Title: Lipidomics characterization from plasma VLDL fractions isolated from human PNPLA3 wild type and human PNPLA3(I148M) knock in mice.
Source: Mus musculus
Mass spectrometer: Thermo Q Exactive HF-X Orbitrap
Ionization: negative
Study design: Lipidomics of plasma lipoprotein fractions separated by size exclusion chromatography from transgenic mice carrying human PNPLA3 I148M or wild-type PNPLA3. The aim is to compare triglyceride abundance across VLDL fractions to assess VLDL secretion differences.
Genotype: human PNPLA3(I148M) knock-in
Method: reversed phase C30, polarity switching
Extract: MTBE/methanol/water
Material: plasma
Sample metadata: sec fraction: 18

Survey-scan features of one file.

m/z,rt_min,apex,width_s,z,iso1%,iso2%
346.9976,18.94,7.5e4,9,-,-,-
262.9896,18.94,7.3e4,6,-,-,-
485.4206,18.94,4.8e4,5,-,-,-
273.1206,18.96,1.1e5,16,-,-,-
709.6473,18.96,7.5e4,17,-,-,-
212.9879,18.99,9.0e4,10,-,-,-
375.1640,18.99,9.0e4,16,-,-,-
208.0725,18.99,8.3e4,48,-,-,-
292.0905,18.99,8.2e4,7,-,-,-
390.8711,18.99,7.7e4,14,-,-,-
1029.8710,18.99,7.5e4,10,-,-,-
228.9638,18.99,6.1e4,10,-,-,-
399.9601,19.00,7.6e4,5,-,-,-
536.8639,19.02,9.0e4,20,-,-,-
495.4790,19.03,1.8e5,66,-,-,-
248.7296,19.03,1.2e5,33,-,-,-
396.8914,19.03,8.9e4,25,-,-,-
247.7939,19.03,7.8e4,7,-,-,-
482.9578,19.03,6.6e4,7,-,-,-
484.9549,19.05,8.9e4,46,-,-,-
250.1604,19.05,8.2e4,21,-,-,-
455.4113,19.05,6.7e4,9,-,-,-
317.9656,19.06,1.0e5,26,-,-,-
540.8582,19.06,8.1e4,25,-,-,-
241.0947,19.06,7.6e4,28,-,-,-
428.1015,19.06,7.1e4,24,-,-,-
425.4001,19.06,6.9e4,8,-,-,-
694.6372,19.07,7.9e4,5,-,-,-
400.1085,19.09,5.2e4,8,-,-,-
219.0984,19.10,9.4e4,9,-,-,-
250.9644,19.10,8.5e4,4,-,-,-
224.9321,19.12,1.5e5,43,-,-,-
248.8301,19.12,9.4e4,14,-,-,-
736.5863,19.13,7.9e4,6,-,-,-
341.1585,19.13,6.9e4,7,-,-,-
920.9516,19.18,9.2e4,10,-,-,-
482.4668,19.19,7.7e4,6,-,-,-
243.0604,19.22,1.1e5,273,-,-,-
414.1247,19.22,8.0e4,12,-,-,-
573.8906,19.22,7.1e4,10,-,-,-
